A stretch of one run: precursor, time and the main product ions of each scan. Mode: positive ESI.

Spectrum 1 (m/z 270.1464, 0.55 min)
strong (>30%): 211.1063
medium (5-30%): 141.0647 165.1013 183.1107 210.1221 212.1091

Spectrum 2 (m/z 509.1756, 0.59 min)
strong (>30%): 152.0701 182.0789
medium (5-30%): 136.0758 165.0529 189.0847 265.0817 299.0546 328.1023 465.1207 483.1362

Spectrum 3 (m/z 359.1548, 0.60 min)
strong (>30%): 187.1063 359.1558
medium (5-30%): 127.0484 187.0684 188.1081 224.1042 244.1241 252.0949 341.1496 357.1716

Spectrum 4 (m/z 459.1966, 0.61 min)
strong (>30%): 86.0957 132.1004 152.0697
medium (5-30%): 145.0606 259.0861 270.1099 286.1405 327.1867
weak (<5%): 189.0813 459.1958

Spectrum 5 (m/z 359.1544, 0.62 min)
strong (>30%): 187.1058 359.1547
medium (5-30%): 127.0856 224.0967 252.0966 341.1479
weak (<5%): 155.0813 188.1079 244.1289 340.1060

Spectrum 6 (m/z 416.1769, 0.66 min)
strong (>30%): 244.1281 416.1775
medium (5-30%): 169.0946 252.0961 270.1072 313.1462 323.1335 341.1459 398.1703 414.1962

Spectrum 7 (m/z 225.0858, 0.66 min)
strong (>30%): 86.0574 197.0913 209.1249 225.0851
medium (5-30%): 125.0677 154.0726 180.0981 181.1311
weak (<5%): 198.0991 210.1342

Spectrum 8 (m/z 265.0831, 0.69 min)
strong (>30%): 104.0517 133.0317 146.0972 150.0558 154.0467 195.9644 199.0341 205.0044 219.0862 220.0806

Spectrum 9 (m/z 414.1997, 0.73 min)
strong (>30%): 244.1277 414.1965
medium (5-30%): 143.0843 155.0836 224.1036 270.1080 301.1469 313.1470 341.1459 384.0588

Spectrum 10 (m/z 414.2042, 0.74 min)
strong (>30%): 127.0841 155.0798 169.0938 171.0759 226.0341 244.1291 301.1496 339.1643 341.1476 384.0565

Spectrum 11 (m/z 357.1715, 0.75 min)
strong (>30%): 187.1046
medium (5-30%): 86.0592 100.0352 178.0285 179.0794 188.1098 198.1200 244.1269 270.1007 341.1504

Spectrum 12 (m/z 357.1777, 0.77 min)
strong (>30%): 143.0795 187.1056 357.1793
medium (5-30%): 84.0780 127.0840 188.1108 197.0920 226.1236 317.1557 355.1841

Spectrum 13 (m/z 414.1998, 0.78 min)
strong (>30%): 414.1972
medium (5-30%): 171.0731 226.1196 244.1302 286.1383 301.1470 339.1602 384.0576
weak (<5%): 141.0970 252.0984

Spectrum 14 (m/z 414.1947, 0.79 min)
strong (>30%): 414.1967
medium (5-30%): 155.0809 171.0731 226.1555 244.1272 286.1362
weak (<5%): 245.1327 301.1475 324.0391 339.1569

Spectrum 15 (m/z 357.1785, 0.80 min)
strong (>30%): 187.1053 357.1795
medium (5-30%): 143.0807 144.0874 155.0790 189.0918 244.1287 268.0789 268.1277 276.0554

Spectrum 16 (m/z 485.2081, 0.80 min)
strong (>30%): 189.0850
medium (5-30%): 169.0603 226.0776 269.1238 297.1145
weak (<5%): 143.0872 226.1572 291.1487 301.1386 410.1632

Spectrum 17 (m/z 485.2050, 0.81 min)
strong (>30%): 189.0861
medium (5-30%): 101.0713 169.0618 190.0833 226.0821 244.1294 290.1286 297.1223 485.2057
weak (<5%): 260.1207

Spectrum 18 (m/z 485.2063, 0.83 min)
strong (>30%): 189.0855
medium (5-30%): 86.0564 152.0678 159.0533 169.0596 226.0828 297.1138 307.0516 468.2092 485.2085

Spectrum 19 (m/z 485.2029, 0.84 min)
strong (>30%): 189.0838
medium (5-30%): 86.0589 169.0602 198.0935 226.0822 263.0764 293.0554 297.1182 297.1447 395.0948

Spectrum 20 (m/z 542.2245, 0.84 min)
strong (>30%): 189.0850
medium (5-30%): 152.0709 169.0610 187.0752 284.0908 287.9838 354.1441 423.0896 447.1951 539.8727

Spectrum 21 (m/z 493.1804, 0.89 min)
strong (>30%): 166.0841
medium (5-30%): 120.0796 124.0779 155.0854 303.0615 329.1333 332.8529 456.4860 481.1190 490.2046

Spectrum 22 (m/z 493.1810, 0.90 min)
strong (>30%): 120.0804 166.0834
medium (5-30%): 116.0726 149.0603 152.0706 167.0896 459.0344
weak (<5%): 121.0847 371.0707 423.0240

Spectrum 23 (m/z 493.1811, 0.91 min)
strong (>30%): 120.0799 166.0848
medium (5-30%): 131.0438 152.0679 327.1294 354.0912
weak (<5%): 167.0922 185.0479 268.0903 341.1755

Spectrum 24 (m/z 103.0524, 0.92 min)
strong (>30%): 103.0525
medium (5-30%): 102.0471

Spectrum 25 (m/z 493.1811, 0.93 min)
strong (>30%): 120.0794 166.0854
medium (5-30%): 152.0688 167.0862 328.0977 490.2210
weak (<5%): 131.0491 137.8945 181.0945 281.1251

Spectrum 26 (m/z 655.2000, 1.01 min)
strong (>30%): 152.0690
medium (5-30%): 166.1002 182.0219 278.1143 310.1614 326.1185 328.1013 380.9354 399.0350 463.0973

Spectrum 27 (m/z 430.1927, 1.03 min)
strong (>30%): 187.1093 430.1919
medium (5-30%): 152.0706 155.0815 159.0726 187.0692 188.1075 244.1257 245.1457 412.1891

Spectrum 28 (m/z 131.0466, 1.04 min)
strong (>30%): 103.0523
medium (5-30%): 84.0792 84.9599 131.0469
weak (<5%): 86.0966 90.9029 102.9469 114.0558

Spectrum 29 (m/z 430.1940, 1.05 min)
strong (>30%): 187.1061 244.1288 430.1902
medium (5-30%): 127.0859 142.0488 155.0791 159.0760 187.0680 245.1432 412.1988

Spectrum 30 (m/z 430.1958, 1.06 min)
strong (>30%): 187.1069 244.1268 430.1930
medium (5-30%): 127.0860 155.0788 187.0708 245.1266
weak (<5%): 159.0770 315.1666 413.2007

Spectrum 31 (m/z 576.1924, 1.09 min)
strong (>30%): 245.1496 337.2039 364.8505 406.1283 409.1389 457.2357 466.5087 491.0187 520.1664 530.0991

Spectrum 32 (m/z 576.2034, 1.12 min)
strong (>30%): 576.2075
medium (5-30%): 165.1019 189.0828 197.0868 259.1292 266.0211 337.1949 377.0995 466.5104 535.1368

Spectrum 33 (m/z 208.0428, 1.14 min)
strong (>30%): 85.0830 93.0678 121.0120 149.0040 154.0747 166.0301 208.0457
medium (5-30%): 96.0403

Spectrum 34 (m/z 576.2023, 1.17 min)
strong (>30%): 576.2025
medium (5-30%): 201.1358 263.0702 299.9546 308.1310 425.0415 467.4182 514.2043 519.1826 552.7869

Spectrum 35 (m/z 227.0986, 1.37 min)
strong (>30%): 181.0978 209.0895 227.1015
medium (5-30%): 84.0421 86.0947 106.9398 125.0709 184.0981 190.9197 199.1528

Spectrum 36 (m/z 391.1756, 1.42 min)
strong (>30%): 201.1216 229.1160
medium (5-30%): 86.0951 88.0431 106.0464 158.0412 163.0692 211.0687 286.1334 391.1773

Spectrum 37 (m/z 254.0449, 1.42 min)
strong (>30%): 195.1115
medium (5-30%): 125.0691 167.1171 194.1275 196.1148
weak (<5%): 237.1311

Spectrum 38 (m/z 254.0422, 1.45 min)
strong (>30%): 195.1109
medium (5-30%): 125.0697 167.1175 194.1300 196.1138
weak (<5%): 237.1344 238.1158

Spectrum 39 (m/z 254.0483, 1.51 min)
strong (>30%): 195.1104
medium (5-30%): 126.0679 140.0123 141.0140 167.1138 182.0295 196.1113 221.9220 237.1474 238.1223

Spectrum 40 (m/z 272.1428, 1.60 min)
strong (>30%): 140.0160 182.0267 208.0424
medium (5-30%): 142.0132 166.0300 183.0230 209.0436 225.0680 247.1211 254.0482

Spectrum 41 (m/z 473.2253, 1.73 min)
strong (>30%): 247.1252
medium (5-30%): 86.0950 173.0544 191.0610 201.1265 204.0997 228.0250 240.1328 248.1226 249.0814

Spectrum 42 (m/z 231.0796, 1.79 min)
strong (>30%): 231.0833
medium (5-30%): 85.0278
weak (<5%): 84.0783 125.0052 129.0785 130.9801 185.0277 190.1180 203.0149 208.0577

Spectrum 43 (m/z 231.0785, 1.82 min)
strong (>30%): 231.0812
medium (5-30%): 85.0261
weak (<5%): 157.9999 162.0419 169.0316 187.0199 187.0426 199.1300 201.1222 212.1840

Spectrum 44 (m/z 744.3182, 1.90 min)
strong (>30%): 189.0864 556.2377 744.3181
medium (5-30%): 141.0643 187.0705 242.1092 244.0898 287.1334 430.1858 431.2017

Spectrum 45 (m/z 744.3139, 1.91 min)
strong (>30%): 744.3168
medium (5-30%): 188.1008 189.0855 242.1119 244.0944 287.1345 430.1869 431.1939 470.1897 556.2441

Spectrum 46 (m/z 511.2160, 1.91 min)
strong (>30%): 127.0848 229.1153 286.1397
medium (5-30%): 196.1153 244.0953 323.1617 380.1492 399.1096 408.2187 458.1343

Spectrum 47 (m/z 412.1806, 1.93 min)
strong (>30%): 187.1049
medium (5-30%): 127.0865 155.0816 169.0620 244.1141 266.1101 323.1454 366.1680 370.1319 412.1780

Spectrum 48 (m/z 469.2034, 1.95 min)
strong (>30%): 187.1057 244.1278 394.1670
medium (5-30%): 155.0780 169.0601 227.0975 283.1021 323.1361 366.1744 452.1538

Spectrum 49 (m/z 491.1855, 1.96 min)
strong (>30%): 491.1839
medium (5-30%): 116.0698 176.0476 270.0883 304.1577 308.1177 315.1561 317.1516 359.1771 388.1595

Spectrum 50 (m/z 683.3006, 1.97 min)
strong (>30%): 683.3005
medium (5-30%): 97.9009 268.1250 296.1092 301.1499 397.1707 414.1968 511.2685 665.2836 666.2961

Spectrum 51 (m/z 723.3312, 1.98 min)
strong (>30%): 553.2629 723.3294
medium (5-30%): 155.0812 171.0738 189.0871 195.1060 286.1403 325.1495 381.1761 554.2612

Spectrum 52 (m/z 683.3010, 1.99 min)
strong (>30%): 683.2986
medium (5-30%): 132.0650 155.0778 171.0742 244.1261 414.1983 440.1743 511.2516 512.2615 622.0317

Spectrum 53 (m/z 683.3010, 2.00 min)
strong (>30%): 683.3015
medium (5-30%): 155.0816 173.0578 268.1288 270.1091 414.1985 511.2498 512.2577 681.2546 681.3182

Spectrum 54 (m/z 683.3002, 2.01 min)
strong (>30%): 511.2497 683.2996
medium (5-30%): 244.1278 252.0928 268.1268 286.1405 365.1459 414.1961 440.1770 512.2512

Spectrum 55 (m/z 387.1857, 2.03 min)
strong (>30%): 215.1389 387.1870
medium (5-30%): 127.0864 173.0935 216.1407 224.1031 252.1009 253.0721 270.1096 369.1806

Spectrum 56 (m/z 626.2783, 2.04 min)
strong (>30%): 623.0304 626.2783
medium (5-30%): 155.0800 187.1054 357.1749 440.1780 454.2315 622.0336 623.2360 624.0322

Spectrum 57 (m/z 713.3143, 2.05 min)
strong (>30%): 713.3109
medium (5-30%): 127.0856 155.0810 187.1061 189.0869 286.1341 454.2277 455.2353 510.2182 513.2289

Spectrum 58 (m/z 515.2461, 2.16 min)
strong (>30%): 515.2454
medium (5-30%): 127.0861 155.0812 169.1333 189.0873 215.1402 226.1514 244.0926 272.1601 329.1831

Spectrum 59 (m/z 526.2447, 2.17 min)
strong (>30%): 189.0856 526.2443
medium (5-30%): 187.1075 268.1300 286.1378 329.1573 432.2034 488.7262 499.2201
weak (<5%): 287.1432

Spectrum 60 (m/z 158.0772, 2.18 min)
strong (>30%): 94.0401 131.0625
medium (5-30%): 127.0483 132.0641 139.0976
weak (<5%): 95.0449 125.0034 126.0111

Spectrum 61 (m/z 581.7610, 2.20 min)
strong (>30%): 286.1389 440.1867 581.7607
medium (5-30%): 171.0762 189.0869 439.2021 456.2088 487.7191 488.2204 553.2518

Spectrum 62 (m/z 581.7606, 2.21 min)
strong (>30%): 189.0856 286.1383 440.1881 581.7631
medium (5-30%): 235.0804 423.1621 439.1953 456.2099 487.7179 488.2281

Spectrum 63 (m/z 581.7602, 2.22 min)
strong (>30%): 189.0858 286.1371 440.1891 581.7550
medium (5-30%): 171.0739 287.1379 439.1905 456.2042 487.7210 553.2607

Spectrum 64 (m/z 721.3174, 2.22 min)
strong (>30%): 286.1390 721.3222
medium (5-30%): 189.0846 266.1143 287.1429 333.1595 379.1591 436.1808 456.2110 553.2639

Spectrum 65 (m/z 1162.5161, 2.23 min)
strong (>30%): 1162.5120
medium (5-30%): 189.0852 286.1418 423.1520 553.2684 723.3323 936.4411
weak (<5%): 268.1305 431.2102 610.2993

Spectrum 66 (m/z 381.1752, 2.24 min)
strong (>30%): 213.1227 266.1087 381.1764
medium (5-30%): 116.0674 140.0119 166.0302 183.0742 199.0240 208.0423 267.1171

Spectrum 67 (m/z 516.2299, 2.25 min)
strong (>30%): 215.1374 516.2296
medium (5-30%): 127.0855 155.0807 217.0811 272.1588
weak (<5%): 216.1420 273.1605 403.1854 498.2152

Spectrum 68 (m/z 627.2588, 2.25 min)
strong (>30%): 187.1074 271.0900 357.1758 454.2300 624.0380 627.2621
medium (5-30%): 171.0750 286.1422 441.1579 624.2854

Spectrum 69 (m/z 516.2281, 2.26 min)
strong (>30%): 215.1375 516.2302
medium (5-30%): 127.0838 155.0809 217.0819 245.0757 272.1581 403.1815 514.2483
weak (<5%): 498.2205

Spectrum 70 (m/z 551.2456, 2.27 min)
strong (>30%): 215.1386 272.1620 286.1407 379.1614 383.1948 436.1827 551.2465
medium (5-30%): 165.1013 172.0715 173.0893

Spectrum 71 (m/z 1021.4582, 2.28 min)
strong (>30%): 511.2513 1021.4632
medium (5-30%): 268.1255 414.1922 512.2529 642.3102 681.3210 778.3790 779.3753 835.3916

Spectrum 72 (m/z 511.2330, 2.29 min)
strong (>30%): 127.0832 155.0815 171.0739 187.0696 189.0840 244.1265 268.1303 438.1958 473.7160 511.2405

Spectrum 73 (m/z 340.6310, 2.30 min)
strong (>30%): 242.1016 252.1160 261.1204 265.1120 273.1219 283.1201 287.1252 310.1290 332.1225
medium (5-30%): 254.1248

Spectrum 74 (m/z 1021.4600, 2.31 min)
strong (>30%): 1021.4585
medium (5-30%): 244.1294 268.1268 414.1978 511.2514 512.2554 681.3181 778.3665 779.3753 835.3928

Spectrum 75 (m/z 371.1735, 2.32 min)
strong (>30%): 353.1631 371.1744
medium (5-30%): 125.0036 138.0881 191.1197 237.1040 247.1474 308.1044 326.1213 354.1621

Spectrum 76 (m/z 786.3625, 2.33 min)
strong (>30%): 430.1927 786.3646
medium (5-30%): 185.0908 201.1237 229.1187 260.1239 286.1440 317.1509 412.1852 431.1905

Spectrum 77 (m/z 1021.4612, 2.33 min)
strong (>30%): 1021.4613
medium (5-30%): 268.1256 286.1444 414.1992 511.2527 512.2502 608.2587 778.3703 779.3794 835.3943

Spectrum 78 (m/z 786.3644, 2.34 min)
strong (>30%): 430.1913 786.3619
medium (5-30%): 171.0738 201.1222 242.1118 260.1235 286.1399 337.1507 431.1887 501.2424

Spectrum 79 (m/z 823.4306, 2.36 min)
strong (>30%): 541.2621
medium (5-30%): 169.1313 173.0912 341.1805 369.1793 370.1798 426.2010 539.2809 542.2615 543.2688

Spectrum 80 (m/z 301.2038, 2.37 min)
strong (>30%): 283.1738
medium (5-30%): 89.0585 133.0844 177.1108 284.1770
weak (<5%): 161.0633

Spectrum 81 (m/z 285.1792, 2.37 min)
strong (>30%): 89.0585 133.0845 283.1740
medium (5-30%): 90.0616 134.0873 177.1107 178.1136 195.1224 239.1485 285.1789

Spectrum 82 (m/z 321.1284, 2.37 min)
strong (>30%): 319.1347
medium (5-30%): 261.1295 321.1316

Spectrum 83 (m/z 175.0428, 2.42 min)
strong (>30%): 175.0421
medium (5-30%): 133.0283 146.0395 155.0449
weak (<5%): 111.0505 126.0374 128.0910 142.0375 146.1718 147.0381

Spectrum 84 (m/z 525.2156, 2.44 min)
strong (>30%): 349.1824 525.2148
medium (5-30%): 305.1555 350.1853
weak (<5%): 363.1595 508.1811 523.2096 523.2460

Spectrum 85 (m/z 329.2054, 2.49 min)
strong (>30%): 89.0584 133.0844 177.1107 327.2002
medium (5-30%): 90.0618 134.0881 178.1136 221.1371 239.1476 283.1737

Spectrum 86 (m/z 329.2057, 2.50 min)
strong (>30%): 89.0584 133.0844 177.1107 327.2003
medium (5-30%): 90.0621 134.0879 178.1136 221.1369 239.1475 283.1737

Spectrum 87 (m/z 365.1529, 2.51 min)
strong (>30%): 365.1555
medium (5-30%): 363.1616
weak (<5%): 134.0641 189.0392 190.0950 207.0482 222.1511 234.1212 321.1201 322.1302

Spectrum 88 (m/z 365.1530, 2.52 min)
strong (>30%): 363.1616 365.1563
medium (5-30%): 305.1559

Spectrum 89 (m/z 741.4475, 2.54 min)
strong (>30%): 282.1802 415.2546
medium (5-30%): 116.0691 183.1108 201.1223 215.1381 283.1854 300.1902 416.2557
weak (<5%): 300.1506

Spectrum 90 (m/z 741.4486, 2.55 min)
strong (>30%): 282.1793 415.2545
medium (5-30%): 116.0690 201.1229 215.1382 283.1823 300.1905 393.1067 416.2559
weak (<5%): 417.2582

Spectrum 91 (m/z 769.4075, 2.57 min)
strong (>30%): 415.2539
medium (5-30%): 116.0698 183.1116 201.1195 282.1780 300.1931 416.2571
weak (<5%): 215.1379

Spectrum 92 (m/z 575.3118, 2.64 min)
strong (>30%): 205.0900
medium (5-30%): 390.2010 415.2534
weak (<5%): 183.0770 206.0916 390.7031

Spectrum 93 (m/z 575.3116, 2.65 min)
strong (>30%): 205.0898
medium (5-30%): 183.0764 390.2010 415.2518
weak (<5%): 206.0922 390.7038

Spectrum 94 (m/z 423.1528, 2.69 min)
strong (>30%): 421.1678
medium (5-30%): 363.1614 423.1569
weak (<5%): 305.1556 364.1662

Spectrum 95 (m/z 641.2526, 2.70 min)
strong (>30%): 371.2267
medium (5-30%): 89.0584 133.0844 156.0095 177.1112 271.0303 372.2297
weak (<5%): 467.1773

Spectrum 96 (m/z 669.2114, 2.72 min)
strong (>30%): 156.0094 271.0300 399.1854
medium (5-30%): 103.0372 272.0314 273.0296 353.1779 400.1886
weak (<5%): 147.0627 323.1730

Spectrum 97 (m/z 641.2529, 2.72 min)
strong (>30%): 89.0583 133.0843 371.2263 459.2794 638.3605
medium (5-30%): 177.1108 271.0299 372.2306 481.2606 639.3613

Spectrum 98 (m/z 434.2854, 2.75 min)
strong (>30%): 89.0585 133.0844 227.1029 415.2533 432.2798
medium (5-30%): 177.1107 221.1370 416.2566
weak (<5%): 265.1634 417.2584

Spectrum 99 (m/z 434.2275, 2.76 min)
strong (>30%): 89.0585 133.0844 227.1031 415.2533 432.2796
medium (5-30%): 177.1104 221.1371 416.2571 417.2593
weak (<5%): 265.1626

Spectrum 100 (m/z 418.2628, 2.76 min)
strong (>30%): 89.0585 133.0845 134.0879 177.1107 416.2566
medium (5-30%): 90.0620 178.1140 221.1370 222.1404 415.2533

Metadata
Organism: Homo sapiens
MS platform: maXis impact HD
Study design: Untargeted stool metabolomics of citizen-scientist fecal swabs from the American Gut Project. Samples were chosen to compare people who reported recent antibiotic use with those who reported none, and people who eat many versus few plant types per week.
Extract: 90% ethanol-water
Method: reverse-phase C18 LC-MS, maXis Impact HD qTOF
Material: stool (fecal swab)
Dataset: American Gut Phase 1 - Metabolomics
